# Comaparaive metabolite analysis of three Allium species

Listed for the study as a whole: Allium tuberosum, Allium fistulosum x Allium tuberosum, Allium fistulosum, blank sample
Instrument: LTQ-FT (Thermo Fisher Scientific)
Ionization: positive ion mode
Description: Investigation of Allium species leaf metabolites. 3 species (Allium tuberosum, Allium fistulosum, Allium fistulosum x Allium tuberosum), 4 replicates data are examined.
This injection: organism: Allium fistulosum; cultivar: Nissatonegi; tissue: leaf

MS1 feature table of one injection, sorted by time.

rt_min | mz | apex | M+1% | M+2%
50.65 | 235.181 | 8.4e5 | - | -
50.65 | 376.039 | 8.3e5 | - | -
50.65 | 379.039 | 1.3e5 | - | -
50.68 | 380.033 | 2.8e5 | - | -
50.80 | 235.181 | 9.4e5 | 14 | 2
50.84 | 667.179 | 1.2e5 | - | -
50.96 | 376.039 | 9.1e5 | - | -
50.96 | 378.035 | 8.0e5 | 17 | 3
51.00 | 519.140 | 1.2e5 | - | -
51.03 | 702.217 | 2.3e5 | 48 | 33
51.13 | 235.181 | 9.6e5 | 15 | 1
51.19 | 380.033 | 2.9e5 | - | -
51.22 | 732.565 | 2.0e5 | 49 | 16
51.26 | 924.276 | 1.3e5 | 72 | -
51.29 | 619.439 | 1.5e5 | 52 | -
51.42 | 235.181 | 9.1e5 | 14 | -
51.46 | 379.039 | 1.3e5 | - | -
51.55 | 380.034 | 2.7e5 | - | -
51.62 | 235.181 | 8.9e5 | - | -
51.62 | 555.177 | 9.5e4 | - | -
51.68 | 235.181 | 9.8e5 | - | -
51.68 | 379.039 | 1.3e5 | - | -
51.78 | 236.184 | 1.4e5 | - | -
51.88 | 235.181 | 9.8e5 | - | -
51.88 | 376.039 | 8.7e5 | 1 | -
52.07 | 376.039 | 8.3e5 | - | -
52.07 | 378.037 | 6.6e5 | - | -
52.07 | 732.566 | 2.6e5 | 40 | 9
52.07 | 554.177 | 2.6e5 | - | -
52.30 | 235.181 | 9.6e5 | 16 | -
52.30 | 376.039 | 8.3e5 | - | -
52.36 | 776.237 | 1.3e5 | - | -
52.46 | 379.039 | 1.2e5 | 8 | -
52.52 | 235.181 | 9.4e5 | 14 | -
52.55 | 376.039 | 8.4e5 | - | -
52.62 | 1123.648 | 1.1e5 | - | -
52.65 | 1271.738 | 1.3e5 | 83 | 38
52.74 | 1139.660 | 1.9e5 | - | -
52.77 | 235.181 | 8.6e5 | - | -
52.83 | 615.501 | 1.7e5 | 43 | 8
52.83 | 1140.663 | 1.3e5 | - | -
52.83 | 777.555 | 9.8e4 | - | -
52.89 | 236.185 | 1.2e5 | - | -
52.92 | 956.637 | 1.4e5 | - | -
53.04 | 607.294 | 4.2e5 | 43 | -
53.12 | 235.181 | 9.0e5 | 15 | 1
53.12 | 379.040 | 1.0e5 | - | -
53.17 | 235.181 | 8.8e5 | 16 | 2
53.22 | 236.184 | 1.2e5 | 11 | -
53.29 | 583.417 | 2.9e5 | 44 | 8
53.32 | 599.412 | 2.1e6 | 43 | 7
53.32 | 599.401 | 4.2e5 | 36 | 9
53.32 | 615.408 | 9.7e4 | 37 | -
53.44 | 235.181 | 8.5e5 | - | -
53.47 | 716.233 | 1.2e5 | - | -
53.53 | 376.039 | 6.4e5 | - | -
53.56 | 379.040 | 9.4e4 | 11 | -
53.58 | 380.034 | 1.9e5 | - | -
53.69 | 380.034 | 1.7e5 | - | -
53.71 | 599.411 | 3.2e6 | 43 | 7
53.71 | 601.426 | 1.9e5 | 45 | 10
53.71 | 615.407 | 1.4e5 | 39 | -
53.74 | 599.401 | 6.1e5 | 34 | 9
53.74 | 599.421 | 2.4e5 | - | -
53.74 | 583.417 | 1.4e5 | 49 | -
53.84 | 617.423 | 1.8e5 | 44 | 11
53.87 | 379.039 | 9.0e4 | - | -
53.90 | 236.184 | 1.3e5 | - | -
53.95 | 376.039 | 6.7e5 | - | -
53.98 | 235.181 | 9.1e5 | 12 | -
53.98 | 380.033 | 2.1e5 | - | -
53.98 | 379.039 | 1.1e5 | - | -
54.04 | 938.292 | 1.2e5 | 69 | -
54.12 | 982.654 | 9.4e4 | 51 | 17
54.20 | 236.184 | 1.3e5 | - | -
54.20 | 282.280 | 9.3e4 | 20 | -
54.23 | 1271.739 | 1.1e5 | - | -
54.26 | 380.033 | 2.2e5 | - | -
54.37 | 235.181 | 9.3e5 | 14 | -
54.43 | 1123.685 | 6.7e5 | 67 | 22
54.43 | 378.036 | 6.1e5 | 17 | -
54.46 | 236.184 | 1.3e5 | - | -
54.54 | 235.181 | 9.3e5 | - | -
54.71 | 235.181 | 8.6e5 | 16 | -
54.80 | 628.198 | 3.9e5 | - | -
54.89 | 235.181 | 8.8e5 | 14 | -
54.92 | 642.213 | 2.2e5 | 32 | -
54.95 | 380.034 | 1.6e5 | - | -
54.95 | 629.197 | 1.5e5 | 18 | 23
55.04 | 308.000 | 1.4e5 | - | -
55.07 | 376.039 | 1.4e6 | 1 | 85
55.07 | 235.181 | 9.6e5 | - | -
55.07 | 380.033 | 4.0e5 | 19 | -
55.07 | 540.614 | 4.0e5 | 81 | -
55.07 | 377.042 | 1.8e5 | - | -
55.07 | 611.288 | 1.7e5 | - | -
55.12 | 609.272 | 4.5e5 | 37 | -
55.12 | 308.001 | 3.3e5 | - | -
55.17 | 235.181 | 7.8e5 | - | -
55.17 | 810.403 | 2.6e5 | - | -
55.19 | 309.998 | 6.0e5 | - | -
55.19 | 378.037 | 5.2e5 | - | -
55.22 | 309.998 | 5.0e5 | - | -
55.22 | 311.994 | 1.9e5 | 13 | -
55.31 | 308.001 | 6.1e5 | - | -
55.31 | 311.995 | 2.1e5 | 11 | -
55.60 | 376.039 | 9.8e4 | - | -
55.70 | 308.001 | 7.2e5 | 14 | -
55.70 | 235.181 | 4.0e5 | 14 | -
55.70 | 311.995 | 2.7e5 | - | -
55.70 | 610.276 | 1.4e5 | - | -
55.77 | 609.272 | 4.7e5 | - | -
55.82 | 309.998 | 6.4e5 | - | -
55.85 | 308.002 | 5.6e5 | - | -
55.92 | 311.996 | 1.8e5 | - | -
55.97 | 235.181 | 3.6e5 | 15 | -
55.97 | 265.954 | 8.8e4 | - | -
56.14 | 308.001 | 6.2e5 | 13 | 105
56.19 | 308.002 | 5.4e5 | 15 | -
56.19 | 235.181 | 3.5e5 | - | -
56.19 | 311.995 | 2.3e5 | - | -
56.19 | 376.039 | 8.7e4 | - | -
56.36 | 309.999 | 5.3e5 | - | -
56.50 | 235.181 | 2.6e5 | - | -
56.58 | 308.002 | 4.9e5 | 15 | -
56.67 | 235.181 | 3.4e5 | - | -
56.70 | 308.001 | 5.9e5 | - | -
56.80 | 235.181 | 3.4e5 | - | -
